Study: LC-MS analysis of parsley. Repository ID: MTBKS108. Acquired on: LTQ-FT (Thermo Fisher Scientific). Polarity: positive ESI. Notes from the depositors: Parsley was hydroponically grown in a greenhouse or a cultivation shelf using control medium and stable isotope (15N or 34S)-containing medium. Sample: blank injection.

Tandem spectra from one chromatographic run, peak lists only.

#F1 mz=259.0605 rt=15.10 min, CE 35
(217.9960 100.0%) | (240.9721 60.1%) | (240.1753 20.3%) | (226.9487 10.1%) | (175.1195 10.0%) | (185.0260 8.5%) | (235.8800 6.3%) | (215.1722 5.6%) | (198.8995 3.9%) | (229.1878 3.9%) | (171.9530 3.7%) | (259.0631 3.7%) | (234.7828 3.5%) | (174.1133 3.4%) | (242.0428 3.4%) | (250.0699 3.1%) | (110.9555 3.1%) | (203.1062 3.1%)

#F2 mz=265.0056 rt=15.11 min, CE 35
(247.0766 100.0%) | (224.0605 52.0%) | (249.1113 23.6%) | (249.9787 21.8%) | (223.1989 21.7%) | (180.9640 21.5%) | (208.9904 20.1%) | (253.0718 15.4%) | (95.0142 15.4%) | (135.1066 11.6%) | (233.1079 11.3%) | (219.1178 11.1%) | (236.9557 10.5%) | (81.1017 10.5%) | (149.0647 10.5%) | (164.9004 10.2%) | (111.0777 8.5%) | (177.2104 8.0%)

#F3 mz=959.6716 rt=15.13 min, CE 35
(923.7011 100.0%) | (941.6523 88.9%) | (927.8896 42.9%) | (687.3404 39.3%) | (865.6371 17.8%)

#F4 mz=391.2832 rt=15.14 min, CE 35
(149.0601 100.0%) | (150.0359 33.8%) | (374.0196 30.2%) | (350.7997 21.9%) | (280.0092 21.7%) | (375.0017 17.1%) | (261.9984 15.8%) | (279.1722 14.2%) | (346.0755 12.9%) | (261.2347 9.9%) | (310.9237 8.5%) | (347.9580 8.0%) | (339.0070 5.8%) | (168.1853 5.5%) | (364.2649 4.8%) | (183.2292 4.7%) | (195.1581 4.6%) | (376.2486 4.6%)

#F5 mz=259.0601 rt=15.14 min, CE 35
(217.9646 100.0%) | (241.1223 51.4%) | (184.9291 29.2%) | (227.0929 12.4%) | (229.2136 10.0%) | (203.0244 8.0%) | (244.9230 7.0%) | (173.9287 6.9%) | (235.7560 6.9%) | (175.1805 4.9%) | (147.0006 3.9%) | (212.8833 3.8%) | (187.0840 3.7%) | (163.1228 3.4%) | (223.0990 3.4%) | (129.1392 3.1%) | (179.0091 2.6%) | (186.2112 2.5%)

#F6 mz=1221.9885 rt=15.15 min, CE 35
(1090.0037 100.0%) | (990.1084 61.6%) | (978.1113 29.6%) | (878.1475 26.2%) | (890.1953 15.9%) | (866.0432 15.3%) | (666.1339 7.4%) | (979.1658 5.9%) | (866.9718 5.7%) | (778.2006 5.7%) | (766.0532 5.2%) | (555.1708 4.0%) | (655.0794 3.9%) | (726.1759 3.5%) | (1070.5095 3.5%) | (1148.3857 3.3%) | (566.0641 3.2%) | (858.1116 3.0%)

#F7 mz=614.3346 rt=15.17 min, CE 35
(586.2010 100.0%) | (572.4596 97.3%) | (595.6556 83.1%) | (588.8331 68.9%) | (544.7949 67.9%) | (567.9107 52.5%) | (566.8747 45.3%) | (582.4055 44.5%) | (568.8882 41.8%) | (605.6951 38.5%) | (596.2692 34.8%) | (358.7567 32.4%) | (573.6418 29.9%) | (586.8806 25.3%) | (596.8754 24.5%) | (587.6306 23.9%) | (460.3956 16.9%) | (509.7812 16.8%)

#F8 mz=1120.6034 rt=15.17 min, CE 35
(388.0519 100.0%) | (790.3550 69.7%) | (890.3094 36.7%) | (1022.3203 27.2%)

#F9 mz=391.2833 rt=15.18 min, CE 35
(148.9681 100.0%) | (280.0875 37.5%) | (150.0444 35.5%) | (167.0595 22.4%) | (374.9244 17.6%) | (351.0674 16.5%) | (380.7224 12.4%) | (331.0584 11.0%) | (375.8849 10.1%) | (351.7303 7.8%) | (278.0327 7.2%) | (264.2213 7.0%) | (279.0467 6.9%) | (168.0070 6.8%) | (302.9372 6.7%) | (315.7341 6.0%) | (333.0349 5.7%) | (355.8645 5.1%)

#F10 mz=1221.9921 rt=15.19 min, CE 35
(1090.1625 100.0%) | (990.1321 54.0%) | (878.1401 20.2%) | (978.1450 18.7%) | (890.1942 17.7%) | (1091.1418 14.4%) | (778.2566 13.0%) | (991.1288 9.6%) | (865.9359 5.8%) | (1108.2600 5.6%) | (978.9698 4.5%) | (977.5419 4.3%) | (858.0583 3.9%) | (766.2446 3.4%) | (875.3127 2.7%) | (870.1553 2.4%) | (624.0571 2.0%)

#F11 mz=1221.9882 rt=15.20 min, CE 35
(1090.0914 100.0%) | (990.1937 67.5%) | (878.1593 30.5%) | (978.2461 26.9%) | (889.9939 16.9%) | (778.1528 10.8%) | (1091.1510 9.4%) | (979.1508 8.6%) | (991.0240 8.1%) | (858.0327 7.5%) | (766.2499 6.9%) | (554.9821 5.1%) | (970.2444 4.6%) | (646.0590 4.6%) | (865.7156 4.4%) | (655.1760 4.0%) | (786.9121 3.8%) | (566.2808 3.6%)

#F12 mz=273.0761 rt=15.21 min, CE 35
(254.8884 100.0%) | (231.9604 40.2%) | (240.9809 21.8%) | (226.9693 7.1%) | (237.0646 6.8%) | (214.0127 6.2%) | (245.2547 5.9%) | (148.9318 5.6%) | (250.0190 5.2%) | (217.2370 4.8%) | (258.8778 4.1%) | (197.0295 4.0%) | (257.1707 3.6%) | (244.1912 3.5%) | (121.1072 2.8%) | (188.0014 2.4%) | (159.9832 2.2%) | (228.9864 2.2%)

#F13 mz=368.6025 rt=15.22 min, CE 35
(326.9767 100.0%) | (350.0357 88.8%) | (350.9154 42.9%) | (323.0224 31.8%) | (352.9115 30.8%) | (327.7635 17.8%) | (359.0645 15.2%) | (352.0285 12.3%) | (333.3556 10.9%) | (345.2842 9.4%) | (342.9632 8.7%) | (312.8944 7.5%) | (325.9430 6.2%) | (335.9773 5.9%) | (227.1411 5.6%) | (329.0927 5.2%) | (280.7916 4.7%) | (321.9777 4.7%)

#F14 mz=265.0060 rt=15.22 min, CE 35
(246.8994 100.0%) | (223.8008 37.2%) | (248.9755 33.8%) | (248.2084 16.5%) | (181.1150 11.7%) | (106.8533 10.4%) | (110.8698 10.0%) | (222.2514 9.8%) | (237.0276 8.3%) | (221.1828 7.5%) | (108.9471 6.4%) | (250.2108 6.3%) | (177.1712 5.5%) | (162.1585 5.2%) | (191.1272 5.2%) | (242.1934 5.1%) | (187.1263 4.9%) | (233.0651 4.8%)

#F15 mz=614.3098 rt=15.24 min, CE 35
(572.7594 100.0%) | (595.9887 75.0%) | (596.9163 70.9%) | (598.8209 64.6%) | (567.7979 62.8%) | (501.9426 56.3%) | (582.9654 39.3%) | (301.7962 33.5%) | (594.3807 30.8%) | (577.7829 21.6%) | (589.7715 16.1%)

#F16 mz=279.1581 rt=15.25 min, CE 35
(204.8218 100.0%) | (149.0072 35.8%) | (237.7723 28.6%) | (261.0045 17.6%) | (166.9493 13.8%) | (246.9067 5.5%) | (264.1396 4.5%) | (233.1846 2.5%) | (221.0730 2.5%) | (234.9806 2.4%) | (251.0012 2.3%)

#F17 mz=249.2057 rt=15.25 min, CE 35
(173.0025 100.0%) | (230.9404 39.3%) | (114.8885 28.5%) | (208.9853 11.8%) | (117.0124 10.5%) | (207.9494 8.8%) | (203.1344 7.8%) | (174.9183 7.8%) | (100.9814 7.5%) | (193.1157 6.7%) | (220.8705 5.4%) | (161.0545 3.9%) | (219.1295 3.5%) | (226.0898 3.2%) | (191.0695 2.8%) | (187.0201 2.7%) | (226.8715 2.5%) | (132.9204 2.5%)

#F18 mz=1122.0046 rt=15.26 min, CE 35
(990.1414 100.0%) | (890.1982 54.1%) | (778.1322 20.8%) | (878.1774 17.7%) | (991.0773 14.9%) | (665.9941 14.8%) | (790.2013 5.7%) | (891.2314 4.3%) | (970.2821 4.0%) | (1051.6382 3.9%) | (747.1616 3.8%) | (543.0735 3.6%) | (779.1261 3.6%) | (471.2064 3.5%) | (836.1060 3.4%) | (764.0789 2.9%) | (991.7599 2.6%) | (950.1058 2.6%)

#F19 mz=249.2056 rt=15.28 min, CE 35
(172.9577 100.0%) | (231.0386 21.6%) | (115.0244 21.5%) | (208.0726 16.5%) | (116.9037 9.2%) | (174.9487 8.1%) | (202.9619 8.0%) | (221.0571 6.9%) | (193.1685 6.4%) | (207.2482 6.3%) | (209.0295 5.5%) | (100.9227 5.2%) | (218.7606 3.8%) | (204.9850 2.6%) | (227.0368 2.5%) | (186.9906 2.3%) | (179.0264 2.3%)

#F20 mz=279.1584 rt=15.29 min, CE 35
(204.9490 100.0%) | (237.9662 43.1%) | (148.9902 30.1%) | (260.9741 27.0%) | (166.9713 18.8%) | (221.1881 6.0%) | (246.8063 4.5%) | (234.9756 3.9%) | (201.0841 3.3%) | (237.2282 2.8%) | (251.0736 2.3%)

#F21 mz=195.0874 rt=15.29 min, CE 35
(137.9668 100.0%) | (176.9448 74.9%) | (163.0259 11.2%) | (89.0298 8.4%) | (132.9957 5.4%) | (179.0068 3.9%) | (150.9964 3.6%) | (181.1367 3.3%) | (154.0006 2.3%) | (110.0398 2.1%)

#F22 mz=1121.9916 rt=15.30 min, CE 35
(990.1617 100.0%) | (890.1996 32.3%) | (878.0789 26.7%) | (778.2242 18.7%) | (779.1697 12.0%) | (790.3199 4.9%) | (879.1608 4.9%) | (858.1962 4.2%) | (791.4234 4.2%) | (663.9435 4.1%) | (991.1641 3.9%) | (1103.7257 3.3%) | (969.9941 2.9%) | (658.2167 2.8%) | (757.9787 2.4%) | (1087.8760 2.3%)

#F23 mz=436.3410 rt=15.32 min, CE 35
(391.0732 100.0%) | (418.1201 12.3%) | (278.8681 4.3%) | (148.9873 2.3%) | (419.6670 2.2%) | (379.9222 2.1%) | (380.9751 2.0%)

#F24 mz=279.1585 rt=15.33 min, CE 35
(204.9203 100.0%) | (148.9924 36.0%) | (261.0287 19.7%) | (166.9804 17.6%) | (234.8661 5.9%) | (246.8993 5.6%) | (236.2185 5.6%) | (177.0115 3.1%) | (243.0094 2.8%) | (255.2911 2.7%) | (201.0872 2.3%) | (239.0659 2.2%) | (263.0171 2.1%)

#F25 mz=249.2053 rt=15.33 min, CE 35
(172.9666 100.0%) | (114.8981 54.7%) | (230.9518 40.4%) | (116.8982 18.9%) | (221.0746 14.1%) | (174.9922 14.0%) | (208.0327 12.3%) | (193.0831 9.7%) | (208.8810 8.5%) | (203.0068 7.6%) | (190.9353 5.3%) | (189.1076 4.3%) | (207.0546 4.1%) | (101.1085 3.5%) | (133.0751 3.0%) | (150.9602 2.3%)

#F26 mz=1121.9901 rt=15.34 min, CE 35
(990.1062 100.0%) | (890.1842 24.4%) | (878.1764 23.4%) | (991.2886 19.9%) | (778.2750 9.2%) | (766.3054 6.8%) | (879.0160 5.9%) | (858.1887 4.8%) | (666.9495 3.7%) | (891.2769 3.3%) | (779.2604 3.1%) | (789.9818 2.2%) | (555.3351 2.1%)

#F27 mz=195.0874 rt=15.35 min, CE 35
(137.9980 100.0%) | (176.9738 77.7%) | (162.9527 11.8%) | (133.0731 6.8%) | (151.1304 6.6%) | (89.0471 6.1%) | (179.0191 4.7%) | (180.8476 3.3%) | (109.9839 2.5%) | (154.0296 2.2%)

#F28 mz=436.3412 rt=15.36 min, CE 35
(390.9794 100.0%) | (417.9305 11.5%) | (394.8454 6.1%) | (149.0899 4.3%) | (391.6568 4.2%) | (278.9063 2.6%)

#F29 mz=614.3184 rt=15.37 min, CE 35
(595.9190 100.0%) | (590.1264 77.7%) | (573.1425 77.7%) | (222.8949 71.9%) | (604.3610 60.6%) | (266.3256 46.6%) | (512.2488 45.3%) | (563.9916 44.9%) | (597.4808 39.7%) | (571.1450 37.9%) | (610.3068 31.0%)

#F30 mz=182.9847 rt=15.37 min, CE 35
(141.8643 100.0%)

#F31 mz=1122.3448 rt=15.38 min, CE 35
(990.1234 100.0%) | (890.1910 42.8%) | (878.0613 20.7%) | (991.0529 13.4%) | (778.2813 10.8%) | (789.9749 9.5%) | (766.2560 6.2%) | (879.2422 5.6%) | (779.2550 5.6%) | (858.0730 4.7%) | (757.8901 4.4%) | (1070.0194 4.3%) | (658.2682 3.7%) | (679.2050 3.6%) | (870.6118 3.2%) | (666.6371 3.1%) | (453.8994 3.1%) | (891.0115 2.8%)

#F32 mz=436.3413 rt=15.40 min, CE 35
(391.0650 100.0%) | (394.9493 7.6%) | (418.0165 6.0%) | (148.9876 3.3%) | (419.1380 2.7%)

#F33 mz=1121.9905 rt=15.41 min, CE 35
(990.2266 100.0%) | (890.0936 40.6%) | (878.1047 18.2%) | (891.2513 7.6%) | (778.2180 7.3%) | (969.9865 6.9%) | (667.0471 5.4%) | (991.2202 4.8%) | (779.0375 4.6%) | (790.3618 4.3%) | (666.1011 3.4%) | (323.2054 3.0%) | (455.0023 2.9%) | (879.1108 2.7%) | (765.9774 2.5%) | (858.0645 2.1%)

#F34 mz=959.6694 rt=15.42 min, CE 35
(933.5779 100.0%) | (824.7724 72.0%) | (942.3196 55.3%) | (944.6905 24.5%)

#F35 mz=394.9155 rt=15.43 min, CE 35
(376.8803 100.0%) | (339.2688 50.2%) | (353.8833 47.6%) | (350.2623 22.0%) | (352.8342 21.8%) | (349.1816 16.7%) | (336.0894 16.5%) | (351.9496 15.6%) | (351.0916 13.2%) | (265.2436 12.7%) | (170.9397 12.5%) | (277.8629 12.0%) | (158.9309 11.9%) | (311.1570 11.5%) | (373.9439 11.5%) | (366.8965 10.3%) | (314.9284 10.1%) | (369.2368 8.5%)

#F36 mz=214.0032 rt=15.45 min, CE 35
(172.9193 100.0%) | (196.0396 34.8%) | (158.0433 11.1%) | (190.8053 4.7%) | (69.0094 3.7%) | (185.1779 3.5%) | (169.9298 3.1%) | (170.9866 2.3%) | (126.9654 2.1%)

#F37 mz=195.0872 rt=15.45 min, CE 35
(137.9851 100.0%) | (176.9784 60.8%) | (163.0088 14.3%) | (151.1239 5.6%) | (89.0513 4.0%) | (133.0687 3.4%) | (179.0072 3.0%) | (109.9731 2.9%)

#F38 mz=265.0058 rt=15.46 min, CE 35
(247.0496 100.0%) | (224.0607 23.1%) | (249.0472 19.6%) | (209.2452 16.8%) | (233.0305 11.3%) | (163.1001 10.9%) | (219.1267 10.5%) | (221.0880 10.5%) | (256.1463 8.1%) | (181.1896 7.8%) | (190.8796 7.7%) | (223.0465 7.0%) | (182.2069 5.7%) | (240.8367 5.4%) | (194.2365 4.9%) | (250.0027 4.6%) | (159.0180 3.6%) | (96.0555 3.4%)

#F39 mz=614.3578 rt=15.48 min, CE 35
(527.0384 100.0%) | (568.9359 43.8%) | (546.7888 35.9%) | (598.1186 34.3%) | (570.6521 31.8%) | (268.9734 26.5%) | (572.9902 20.2%)

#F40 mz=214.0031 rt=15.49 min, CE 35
(172.8944 100.0%) | (196.0609 26.2%) | (157.9556 17.1%) | (127.0820 5.3%) | (88.0277 5.3%) | (181.9012 3.1%) | (171.2231 2.9%)

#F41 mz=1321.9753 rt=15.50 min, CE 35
(1190.0452 100.0%) | (1090.0927 99.5%) | (990.1071 56.1%) | (978.1439 31.0%) | (866.0941 18.1%) | (966.3921 14.6%) | (878.3513 14.1%) | (1077.9183 13.3%) | (970.0869 13.1%) | (1191.2328 9.9%) | (1070.2332 9.8%) | (1078.8727 8.7%) | (867.1077 7.6%) | (777.7874 7.5%) | (666.0944 6.6%) | (766.2407 5.1%) | (856.3485 4.4%) | (543.1552 4.2%)

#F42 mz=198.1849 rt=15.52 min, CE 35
(83.0426 100.0%) | (96.9609 95.1%) | (180.0882 60.9%) | (81.0121 57.5%) | (107.0988 56.2%) | (121.0080 55.9%) | (94.9542 44.6%) | (69.0271 42.8%) | (114.0152 39.7%) | (93.0458 38.9%) | (111.1089 34.0%) | (100.0760 33.0%) | (79.0377 23.8%) | (71.9712 23.3%) | (128.1696 22.0%) | (86.0626 22.0%) | (124.9904 21.8%) | (108.9905 21.5%)

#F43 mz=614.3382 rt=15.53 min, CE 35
(596.6938 100.0%) | (567.7695 43.9%) | (588.8466 38.0%) | (606.2483 34.4%) | (577.8212 25.5%) | (587.1589 24.6%) | (551.8131 22.2%) | (483.8259 21.5%) | (586.0864 20.5%) | (525.1719 20.5%) | (540.9360 19.3%) | (517.8690 17.6%) | (571.6401 15.4%) | (597.3730 14.0%) | (604.2847 11.7%) | (227.2159 10.6%) | (583.9948 10.5%) | (595.4012 10.1%)

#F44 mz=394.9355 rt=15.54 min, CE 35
(376.9850 100.0%) | (350.2492 54.0%) | (379.7103 39.6%) | (293.1760 39.5%) | (375.0989 33.2%) | (340.7798 25.7%) | (338.8411 25.6%) | (376.2184 22.7%) | (145.0889 21.7%) | (297.2928 20.4%) | (277.2282 17.5%) | (265.1395 14.5%) | (380.7429 13.4%) | (311.0889 12.9%) | (349.0430 10.0%) | (284.2134 7.8%) | (321.2524 6.4%) | (371.9538 6.2%)

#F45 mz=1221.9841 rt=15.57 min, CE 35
(1090.1450 100.0%) | (990.1464 69.2%) | (1221.9775 44.4%) | (978.1670 24.1%) | (878.0782 14.7%) | (890.2028 14.3%) | (778.1301 7.8%) | (767.1818 6.5%) | (979.2328 6.3%) | (866.3127 6.3%) | (1069.7656 5.1%) | (991.2120 5.0%) | (1091.5977 4.8%) | (666.1732 3.4%) | (779.1023 2.8%) | (765.8427 2.7%)

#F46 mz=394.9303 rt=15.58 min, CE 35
(376.9964 100.0%) | (353.9347 59.8%) | (349.2311 36.7%) | (339.2136 24.0%) | (374.0042 22.1%) | (264.9773 16.1%) | (292.9280 12.8%) | (338.0665 12.4%) | (352.4044 11.2%) | (219.1072 10.8%) | (278.2317 10.7%) | (311.2281 10.0%) | (209.1346 9.2%) | (332.3012 6.9%) | (282.8077 6.9%) | (255.2704 6.7%) | (173.1714 5.9%) | (299.1661 5.7%)

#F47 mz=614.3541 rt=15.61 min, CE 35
(595.9825 100.0%) | (572.6287 68.4%) | (606.3179 30.0%) | (596.8583 11.4%) | (573.5825 9.7%) | (386.8262 8.2%) | (540.0506 7.2%) | (598.4676 6.3%) | (590.1921 5.4%) | (568.9146 4.0%) | (533.7766 3.9%) | (586.6285 3.6%) | (576.0764 3.3%) | (577.8881 3.0%)

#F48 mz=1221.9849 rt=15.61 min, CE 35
(1090.1241 100.0%) | (990.1802 48.2%) | (878.2146 16.8%) | (889.9296 14.9%) | (766.1744 10.6%) | (978.0911 10.0%) | (778.1968 8.7%) | (1091.2291 5.3%) | (879.1267 5.2%) | (979.0717 3.6%) | (991.2854 3.4%) | (666.2224 2.5%) | (766.9009 2.4%) | (1070.4015 2.0%) | (958.4044 2.0%)

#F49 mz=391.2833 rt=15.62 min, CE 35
(149.0588 100.0%) | (150.0436 96.4%) | (373.9676 38.6%) | (378.0530 29.7%) | (166.9590 24.6%) | (350.8697 24.4%) | (374.9305 21.3%) | (280.0677 19.1%) | (168.1122 16.6%) | (279.1146 16.3%) | (347.0681 14.7%) | (367.9094 13.3%) | (120.9593 12.5%) | (346.1642 12.1%) | (364.3189 11.8%) | (194.0197 10.9%) | (349.1535 9.3%) | (317.1307 8.2%)

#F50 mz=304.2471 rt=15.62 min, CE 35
(262.9206 100.0%) | (286.2342 35.8%) | (258.8759 29.2%) | (287.0450 24.6%) | (263.9545 13.6%) | (285.3489 13.0%) | (280.8412 9.3%) | (299.3054 7.4%) | (199.0121 6.5%) | (289.0151 5.2%) | (218.8080 5.1%) | (271.9865 4.2%) | (295.0077 3.3%) | (270.2650 2.9%) | (290.2031 2.8%) | (276.1133 2.7%)

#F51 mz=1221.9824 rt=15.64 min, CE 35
(1090.1925 100.0%) | (990.1772 58.3%) | (978.0835 30.9%) | (878.1876 17.2%) | (777.9700 11.6%) | (979.1427 11.4%) | (1070.1266 8.5%) | (890.2416 7.9%) | (766.1802 7.1%) | (858.4047 7.0%) | (866.2434 4.2%) | (991.0702 4.1%) | (1091.3743 3.8%) | (779.2067 3.4%) | (453.9075 2.9%) | (970.2776 2.5%)

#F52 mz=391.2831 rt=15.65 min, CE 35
(149.0271 100.0%) | (150.0477 80.8%) | (373.9821 61.4%) | (350.9401 38.5%) | (280.1653 34.4%) | (261.1933 22.0%) | (167.9734 21.4%) | (167.0111 19.7%) | (260.1125 15.9%) | (302.9150 13.1%) | (301.9342 11.0%) | (132.0915 8.5%) | (349.3918 7.8%) | (376.1632 7.3%) | (376.8666 7.0%) | (360.1265 5.9%) | (377.9309 5.6%) | (362.0626 5.5%)

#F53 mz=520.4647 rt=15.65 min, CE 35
(478.8541 100.0%) | (502.0600 67.2%) | (503.8124 67.0%) | (502.8257 50.1%) | (479.9118 48.7%) | (424.1168 35.6%) | (370.4095 26.3%) | (496.4904 21.4%) | (505.9780 18.3%) | (495.4867 17.3%) | (474.1774 15.6%) | (362.0005 12.2%) | (482.0198 11.7%) | (464.1318 9.9%) | (430.0580 9.4%) | (474.8040 8.8%) | (476.9053 7.7%) | (489.3736 7.7%)

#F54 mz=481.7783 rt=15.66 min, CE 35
(463.7572 100.0%) | (440.7296 45.3%) | (435.9962 33.2%) | (467.9709 29.9%) | (461.2401 24.0%) | (465.7584 20.0%) | (257.0553 19.2%) | (410.9591 13.5%) | (472.9114 11.6%) | (451.8505 11.6%) | (438.3467 11.5%) | (437.0361 10.0%) | (402.0538 9.9%) | (464.8317 8.1%) | (446.2748 7.5%) | (327.0178 6.5%) | (402.9816 6.0%) | (438.9777 5.9%)

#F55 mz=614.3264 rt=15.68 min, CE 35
(595.9719 100.0%) | (600.4621 62.6%) | (562.8460 60.7%) | (454.9518 52.9%) | (597.5140 46.6%) | (570.0910 38.2%) | (373.0415 37.1%) | (300.0721 36.1%) | (383.1143 35.1%) | (560.9323 27.4%) | (315.1210 23.4%) | (313.1899 21.4%) | (550.8017 19.5%) | (572.9511 18.5%) | (468.2921 14.6%) | (585.1236 11.6%) | (596.7030 9.6%)

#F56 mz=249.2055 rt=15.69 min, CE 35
(172.9541 100.0%) | (230.9975 25.3%) | (115.1093 21.0%) | (117.0836 11.6%) | (203.1395 9.2%) | (174.9996 7.4%) | (207.9079 6.9%) | (221.0877 6.0%) | (208.8944 4.2%) | (193.0598 4.2%) | (226.0331 2.7%) | (189.1540 2.2%) | (229.2007 2.1%) | (207.0824 2.1%)

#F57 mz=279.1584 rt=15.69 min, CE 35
(204.8259 100.0%) | (237.9193 29.1%) | (148.9283 28.7%) | (260.9844 19.4%) | (167.0725 13.8%) | (235.0379 3.1%) | (201.0451 2.2%) | (256.3185 2.0%)

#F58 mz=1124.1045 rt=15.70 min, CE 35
(892.2816 100.0%) | (778.9161 44.5%) | (880.0114 31.3%) | (992.2112 29.3%) | (1105.7987 28.2%) | (456.1075 27.3%) | (1087.8621 25.1%)

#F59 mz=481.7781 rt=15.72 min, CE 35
(435.9683 100.0%) | (463.9068 67.2%) | (440.8289 67.0%) | (385.4192 61.2%) | (448.6521 54.1%) | (440.0044 36.9%) | (466.2248 35.6%) | (463.2725 33.2%) | (454.1561 33.1%) | (365.1754 27.7%) | (445.9858 27.6%) | (414.4866 24.3%) | (421.5091 21.2%) | (473.0163 19.9%) | (439.0057 17.4%) | (418.9423 14.1%) | (395.2375 12.5%) | (423.0714 12.3%)

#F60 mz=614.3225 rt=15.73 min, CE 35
(595.5937 100.0%) | (593.1193 69.4%) | (570.0588 69.0%) | (596.8848 38.5%) | (604.6238 32.3%) | (558.2265 31.0%) | (280.9554 29.7%) | (572.7300 23.2%) | (242.1867 20.2%) | (599.1620 18.0%) | (402.4224 15.2%) | (468.1510 13.3%) | (610.8832 11.3%) | (484.8061 10.1%) | (411.1915 9.4%) | (570.9417 7.5%)

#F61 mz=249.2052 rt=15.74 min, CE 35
(172.9754 100.0%) | (114.9009 26.5%) | (231.0424 16.2%) | (193.0669 10.3%) | (203.1042 10.1%) | (117.0539 9.7%) | (174.9808 8.4%) | (208.8322 8.1%) | (100.9814 3.9%) | (188.9935 3.4%) | (230.2782 3.3%) | (205.2436 3.3%) | (97.0619 2.4%) | (144.1244 2.3%) | (221.1875 2.2%)

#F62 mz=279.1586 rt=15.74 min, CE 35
(204.8847 100.0%) | (237.8380 41.5%) | (149.1053 41.2%) | (166.9262 19.0%) | (261.0308 9.4%) | (250.9041 4.2%) | (255.7503 4.0%) | (232.9018 3.4%) | (247.0963 3.2%) | (263.7963 2.5%)

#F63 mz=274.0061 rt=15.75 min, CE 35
(233.0882 100.0%) | (232.2375 54.5%) | (255.0278 47.3%) | (256.1367 43.2%) | (250.8890 18.0%) | (253.7747 13.8%) | (229.2027 9.7%) | (230.2097 7.8%) | (228.2151 5.2%) | (245.1127 5.0%) | (173.2118 4.0%) | (137.1549 3.5%) | (259.9099 3.3%) | (175.1990 3.3%) | (231.0117 2.9%) | (189.2366 2.8%) | (211.2173 2.6%) | (246.3045 2.1%)

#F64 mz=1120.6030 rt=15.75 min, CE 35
(990.0946 100.0%) | (777.8799 34.7%) | (790.3976 9.9%)

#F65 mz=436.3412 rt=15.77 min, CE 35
(391.0099 100.0%) | (419.0071 5.0%) | (418.0251 4.6%) | (416.3076 2.4%) | (149.0020 2.3%)

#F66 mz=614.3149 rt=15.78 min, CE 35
(551.7254 100.0%) | (595.8947 74.7%) | (418.0188 68.8%) | (585.4824 44.7%) | (605.9683 37.5%) | (459.4160 30.7%) | (596.9882 25.4%) | (404.3264 24.9%) | (540.1441 19.2%) | (558.8342 17.1%) | (478.6848 16.8%)

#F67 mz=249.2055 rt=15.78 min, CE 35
(173.1005 100.0%) | (114.9450 40.1%) | (230.9442 39.0%) | (117.0942 18.4%) | (207.9435 12.9%) | (203.1279 10.2%) | (174.8972 9.6%) | (100.8901 8.3%) | (204.8616 8.1%) | (209.0674 7.4%) | (192.8538 5.2%) | (133.1129 3.3%) | (206.9052 3.0%) | (213.1401 2.1%)

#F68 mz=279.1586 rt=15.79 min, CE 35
(204.8667 100.0%) | (237.9158 33.8%) | (148.9395 31.0%) | (261.0674 20.7%) | (166.9274 19.4%) | (237.2639 5.4%) | (234.9735 3.3%) | (256.0880 2.8%) | (264.9901 2.6%) | (250.9766 2.3%) | (259.1451 2.3%) | (223.0254 2.2%)

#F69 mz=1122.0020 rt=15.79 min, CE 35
(990.1643 100.0%) | (890.1400 27.4%) | (878.1340 19.1%) | (991.2212 13.0%) | (778.1931 9.3%) | (766.1249 5.7%) | (667.1000 5.5%) | (790.2808 5.5%) | (878.9133 4.2%) | (891.5627 2.7%) | (454.2554 2.7%) | (969.8928 2.7%) | (858.0443 2.1%)

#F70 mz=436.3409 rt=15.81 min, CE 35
(391.1176 100.0%) | (278.9643 4.6%) | (418.0016 3.6%) | (148.9478 3.4%) | (394.8027 2.9%) | (390.4096 2.8%) | (408.6740 2.3%)

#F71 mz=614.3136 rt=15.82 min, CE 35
(568.1213 100.0%) | (595.7697 70.1%) | (568.9741 67.1%) | (588.9745 62.5%) | (572.7094 58.5%) | (599.2057 47.3%) | (587.0421 42.4%) | (501.0494 36.2%) | (602.3989 33.6%) | (582.1921 29.5%) | (578.8471 28.8%) | (332.8745 28.0%) | (308.9565 27.3%) | (534.5897 22.6%) | (555.1052 21.2%) | (587.8978 19.6%) | (581.3671 14.3%) | (570.9174 13.0%)

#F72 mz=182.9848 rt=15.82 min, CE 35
(141.8809 100.0%)

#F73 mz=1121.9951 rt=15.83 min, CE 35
(990.2174 100.0%) | (890.1776 23.7%) | (878.1393 17.1%) | (778.1453 14.3%) | (991.2639 9.2%) | (766.2651 7.1%) | (779.0902 6.9%) | (880.0863 5.9%) | (879.2759 5.5%) | (891.2018 4.2%) | (790.0710 3.8%) | (970.4551 3.1%) | (706.1550 2.2%) | (758.0626 2.2%) | (443.0641 2.1%) | (646.0535 2.1%)

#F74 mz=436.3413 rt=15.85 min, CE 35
(391.2379 100.0%) | (417.8795 8.7%) | (279.1960 6.7%) | (148.9499 4.1%) | (260.8350 3.6%) | (228.2303 3.3%) | (418.8830 3.2%) | (396.1242 2.4%) | (404.0077 2.0%)
